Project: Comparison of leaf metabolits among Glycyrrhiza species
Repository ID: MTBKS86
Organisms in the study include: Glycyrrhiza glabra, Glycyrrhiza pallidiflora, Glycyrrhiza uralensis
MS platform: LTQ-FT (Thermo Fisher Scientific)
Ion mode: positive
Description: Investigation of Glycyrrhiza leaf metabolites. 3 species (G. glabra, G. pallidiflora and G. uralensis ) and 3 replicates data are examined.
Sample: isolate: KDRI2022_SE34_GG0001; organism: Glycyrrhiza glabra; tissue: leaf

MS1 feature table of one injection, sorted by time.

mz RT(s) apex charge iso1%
413.291 2779 2.9e4 1 16
327.152 2780 9.4e4 1 14
327.156 2780 5.8e4 1 23
328.155 2780 2.5e4 - -
775.410 2782 6.0e4 1 34
271.093 2782 6.0e4 1 16
435.165 2782 2.5e4 - -
770.470 2783 9.3e4 1 38
775.385 2783 6.5e4 1 37
442.259 2783 5.7e4 1 36
327.163 2783 3.8e4 - -
429.298 2783 3.3e4 1 35
451.152 2783 2.5e4 - -
859.483 2785 9.8e4 1 57
875.479 2785 4.1e4 - -
909.483 2785 3.5e4 1 44
904.529 2785 3.0e4 - -
425.196 2785 2.9e4 1 35
854.528 2785 2.5e4 1 54
859.433 2785 2.4e4 1 51
759.417 2786 1.1e5 1 51
759.392 2787 1.3e5 1 47
754.475 2787 1.0e5 1 45
557.384 2787 3.8e4 1 19
204.601 2787 2.8e4 2 24
754.437 2787 2.7e4 1 53
379.716 2787 2.6e4 2 31
379.705 2787 2.5e4 2 55
353.139 2789 5.5e4 1 22
484.306 2789 3.7e4 1 39
410.211 2789 2.7e4 - -
514.317 2789 2.5e4 1 34
204.598 2790 2.8e4 2 40
498.322 2795 5.0e4 1 28
773.409 2796 5.3e4 1 57
503.277 2796 3.6e4 - -
534.364 2796 3.0e4 1 29
413.303 2802 1.0e5 1 26
593.276 2802 8.9e4 - -
531.235 2802 6.3e4 1 34
